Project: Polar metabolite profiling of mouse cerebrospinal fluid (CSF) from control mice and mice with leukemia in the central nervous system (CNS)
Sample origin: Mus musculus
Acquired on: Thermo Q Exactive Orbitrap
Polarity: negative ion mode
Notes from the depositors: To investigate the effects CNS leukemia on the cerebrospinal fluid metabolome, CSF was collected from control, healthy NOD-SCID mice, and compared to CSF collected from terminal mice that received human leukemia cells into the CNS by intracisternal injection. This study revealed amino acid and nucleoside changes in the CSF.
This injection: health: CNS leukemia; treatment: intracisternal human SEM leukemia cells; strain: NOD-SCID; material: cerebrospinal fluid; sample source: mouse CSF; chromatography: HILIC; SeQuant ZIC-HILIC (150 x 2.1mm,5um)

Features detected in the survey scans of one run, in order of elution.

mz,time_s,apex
626.999,482,1.5e6
390.049,482,1.4e6
485.079,482,1.4e6
305.068,482,1.3e6
323.079,482,1.3e6
301.057,482,1.2e6
405.085,482,1.0e6
436.079,482,8.8e5
348.075,482,7.5e5
491.085,482,6.0e5
430.044,482,4.1e5
206.031,482,3.4e6
247.027,482,2.5e6
202.036,482,2.3e6
403.061,482,1.9e6
172.025,482,1.9e6
218.031,482,1.8e6
319.048,482,1.6e6
258.034,482,1.5e6
170.010,482,1.3e6
350.054,482,1.3e6
333.063,482,1.2e6
270.008,482,1.0e6
232.046,482,9.6e5
419.065,482,7.9e5
168.013,482,7.6e5
283.013,482,6.4e5
339.036,482,6.3e5
467.086,482,5.9e5
149.046,482,5.6e5
392.065,482,5.6e5
173.046,482,5.1e5
230.067,482,5.0e5
224.003,482,4.5e5
252.051,482,4.4e5
315.053,482,4.4e5
263.077,482,4.3e5
523.076,482,4.3e5
378.086,482,4.1e5
104.035,482,4.1e5
414.049,482,4.1e5
130.010,482,4.1e5
204.052,484,4.6e6
334.059,484,3.7e6
336.075,484,3.6e6
351.074,484,3.2e6
325.998,484,2.2e6
127.999,484,2.1e6
359.044,484,1.8e6
349.059,484,1.7e6
363.074,484,1.4e6
278.057,484,1.3e6
379.070,484,1.2e6
335.077,484,1.1e6
251.997,484,1.1e6
433.080,484,1.0e6
438.079,484,9.0e5
321.064,484,8.9e5
287.022,484,8.6e5
311.008,484,7.9e5
151.997,484,7.7e5
405.049,484,7.6e5
391.070,484,7.4e5
350.080,484,7.2e5
463.090,484,6.5e5
246.030,484,6.5e5
423.096,484,6.5e5
479.086,484,6.5e5
406.081,484,6.5e5
522.092,484,6.3e5
628.001,484,5.7e5
318.064,484,5.5e5
358.047,484,5.1e5
190.027,484,5.1e5
157.014,484,5.0e5
379.052,484,4.7e5
341.976,484,4.6e5
422.075,484,4.4e5
317.033,484,4.3e5
617.124,484,4.2e5
309.064,484,4.0e5
81.046,485,1.6e6
396.971,485,1.2e6
365.054,485,9.5e5
98.025,485,8.5e5
112.040,485,7.4e5
258.985,485,6.7e5
475.054,485,6.6e5
477.070,485,6.5e5
393.049,485,6.2e5
394.939,485,6.1e5
142.015,485,6.0e5
496.084,485,5.3e5
287.052,485,5.1e5
171.041,485,5.1e5
178.992,485,5.0e5
375.038,485,4.8e5
321.028,485,4.7e5
381.049,485,4.6e5
447.060,485,4.4e5
315.036,485,4.2e5
401.054,485,4.1e5
387.038,487,4.6e6
380.065,487,6.5e5
395.064,487,4.4e5
378.049,487,2.8e6
123.056,487,2.3e6
362.042,487,1.7e6
292.068,487,1.4e6
464.073,487,1.2e6
421.080,487,1.1e6
386.042,487,1.1e6
332.032,487,8.3e5
345.027,487,7.2e5
435.060,487,7.0e5
494.083,487,5.9e5
521.096,487,5.6e5
420.084,487,5.0e5
163.113,487,4.1e5
364.070,488,3.1e6
361.058,488,2.6e6
495.080,488,2.3e6
466.074,488,9.1e5
507.080,488,7.8e5
266.999,488,5.9e5
332.044,489,2.8e6
327.048,489,2.0e6
160.025,489,1.7e6
351.038,489,1.7e6
189.052,489,1.6e6
170.994,489,1.4e6
153.067,489,1.4e6
356.084,489,7.4e5
388.042,489,7.1e5
74.025,489,6.0e5
466.102,489,4.6e5
255.062,489,4.6e5
161.046,489,4.1e5
234.062,490,4.5e6
333.028,490,2.7e6
126.020,490,2.6e6
354.069,490,7.4e5
132.019,490,6.2e5
197.009,490,5.8e5
370.064,490,5.6e5
166.015,490,5.0e5
118.999,490,4.9e5
334.998,490,4.8e5
137.025,490,4.6e5
174.077,490,4.3e5
191.033,490,4.2e5
403.090,490,4.0e5
338.051,491,1.3e6
290.057,492,1.6e6
542.046,492,1.6e6
83.762,492,8.9e5
172.062,492,4.7e5
187.042,492,4.3e5
353.054,493,3.5e6
103.007,493,7.6e5
447.993,493,7.2e5
125.036,493,6.8e5
199.991,493,6.7e5
407.084,493,6.0e5
127.021,493,5.7e5
184.025,493,4.5e5
335.022,495,3.7e6
247.063,495,1.2e6
352.058,495,1.1e6
334.026,495,7.6e5
334.877,495,7.4e5
335.205,495,6.7e5
142.015,495,6.3e5
89.007,495,6.1e5
191.056,495,4.7e5
335.027,496,2.5e6
370.017,496,1.8e6
376.051,496,1.0e6
163.018,497,3.7e6
394.081,497,3.3e6
446.991,497,3.3e6
335.063,497,2.5e6
131.035,497,2.1e6
457.085,497,1.2e6
162.969,497,1.1e6
103.007,497,1.0e6
516.038,497,8.7e5
320.063,497,7.4e5
352.094,497,6.3e5
132.030,497,5.6e5
146.046,497,4.6e5
221.031,497,4.5e5
104.035,497,4.3e5
231.032,498,7.8e5
86.025,498,4.8e6
353.090,498,1.9e6
213.982,498,1.4e6
393.083,498,1.2e6
372.079,498,1.2e6
249.062,498,9.8e5
334.883,498,5.1e5
273.062,500,1.1e6
139.051,500,6.2e5
76.970,500,5.4e5
386.095,500,4.3e5
366.971,500,4.0e5
287.052,501,4.6e5
181.072,501,4.6e6
82.030,501,2.9e6
110.025,501,1.4e6
121.041,501,1.3e6
163.080,501,1.2e6
271.960,501,9.0e5
157.037,501,8.6e5
152.036,501,6.9e5
103.032,501,4.0e5
269.962,502,7.4e5
291.072,503,3.6e6
78.919,503,2.6e6
372.074,503,9.8e5
222.765,503,8.0e5
142.917,503,6.5e5
257.982,504,3.8e6
335.072,504,1.7e6
282.976,504,1.1e6
259.985,504,1.0e6
276.987,504,1.0e6
426.938,504,6.9e5
224.763,504,5.7e5
325.095,504,5.0e5
260.993,504,4.9e5
357.047,504,4.5e5
239.020,504,4.3e5
558.999,504,4.3e5
288.073,504,4.0e5
264.062,504,4.0e5
345.075,506,2.5e6
334.057,506,1.0e6
109.041,506,4.3e6
373.070,506,4.1e6
219.051,506,3.3e6
80.917,506,2.7e6
157.062,506,1.6e6
280.978,506,1.1e6
202.049,506,8.1e5
344.079,506,8.0e5
387.067,506,6.8e5
202.044,506,6.2e5
369.081,506,5.6e5
199.991,506,4.9e5
114.020,506,4.7e5
295.048,506,4.4e5
411.069,506,4.1e5
255.233,506,4.0e5
293.069,507,6.4e5
244.949,508,1.4e6
245.044,508,1.4e6
371.029,508,1.4e6
403.111,508,1.2e6
333.083,508,7.4e5
375.086,508,6.9e5
274.057,508,6.6e5
383.084,508,5.2e5
357.095,508,5.1e5
525.067,508,4.8e5
307.072,508,4.8e5
318.084,508,4.4e5
418.996,509,1.4e6
546.958,509,8.4e5
367.100,509,7.2e5
211.001,509,2.1e6
155.018,509,1.7e6
103.006,509,1.4e6
212.057,509,1.4e6
242.951,509,1.1e6
197.003,509,7.7e5
276.073,509,5.9e5
184.025,509,5.9e5
401.037,509,5.7e5
281.051,509,4.7e5
317.052,509,4.6e5
228.052,509,4.4e5
306.907,509,4.2e5
349.040,511,4.1e6
515.035,511,3.8e6
506.981,511,2.3e6
394.009,511,1.9e6
216.954,511,1.9e6
455.117,511,8.1e5
350.054,511,6.5e5
379.100,511,6.3e5
374.113,511,5.9e5
449.075,511,5.0e5
325.014,511,4.5e5
338.078,512,1.1e6
489.057,512,1.0e6
316.991,512,4.3e6
162.969,512,2.6e6
135.019,512,2.2e6
135.073,512,2.2e6
353.019,512,2.1e6
246.062,512,2.0e6
331.054,512,1.9e6
342.021,512,1.8e6
262.062,512,1.4e6
343.015,512,1.3e6
325.024,512,1.2e6
265.057,512,1.0e6
315.020,512,1.0e6
324.012,512,9.8e5
315.036,512,8.5e5
371.010,512,6.9e5
356.056,512,5.5e5
355.070,512,5.1e5
547.961,512,5.1e5
513.058,512,5.0e5
467.104,512,4.3e5
295.013,514,4.8e6
460.048,514,1.4e6
517.053,514,5.3e5
431.051,514,3.5e6
214.956,514,2.5e6
215.068,514,1.5e6
343.034,514,1.3e6
351.055,514,1.0e6
331.089,514,8.6e5
287.041,514,8.0e5
421.013,514,6.1e5
248.078,514,5.2e5
398.095,514,5.0e5
351.015,514,4.8e5
351.003,515,1.3e6
155.012,516,3.7e6
163.080,516,2.4e6
83.014,516,1.3e6
516.038,516,1.3e6
391.001,516,1.1e6
387.057,516,8.1e5
395.084,516,7.6e5
310.058,516,7.3e5
232.047,516,7.0e5
238.049,516,6.4e5
433.099,516,6.2e5
465.090,516,5.7e5
228.051,516,5.2e5
135.039,517,4.7e6
263.058,517,4.6e6
229.977,517,2.9e6
355.052,517,2.6e6
351.094,517,1.8e6
135.048,517,1.6e6
189.040,517,1.5e6
135.014,517,1.5e6
261.073,517,1.5e6
301.078,517,9.6e5
315.094,517,7.8e5
419.997,517,6.7e5
373.080,517,6.7e5
335.017,517,6.3e5
304.068,517,6.1e5
371.063,517,5.8e5
343.089,517,5.3e5
301.068,517,4.9e5
417.068,518,5.9e5
503.071,518,4.9e5
134.989,519,3.2e6
185.009,519,3.0e6
331.068,519,1.5e6
347.062,519,1.3e6
202.036,519,1.3e6
354.068,519,1.1e6
322.086,519,9.1e5
283.056,519,8.9e5
286.057,519,8.7e5
255.028,519,7.9e5
397.966,519,7.1e5
542.045,519,5.4e5
271.047,519,5.0e5
299.042,519,4.9e5
253.036,519,4.6e5
311.062,520,3.7e6
262.056,520,2.0e6
118.015,520,1.0e6
302.052,520,9.4e5
343.052,520,9.1e5
441.035,520,7.2e5
322.059,520,5.3e5
315.057,520,4.9e5
295.048,520,4.2e5
331.029,520,4.0e5
469.030,521,1.2e6
249.042,521,8.7e5
495.080,521,6.6e5
160.025,522,4.7e6
316.068,522,3.3e6
334.058,522,2.1e6
467.086,522,1.2e6
249.062,522,1.1e6
226.018,522,9.7e5
326.073,522,9.1e5
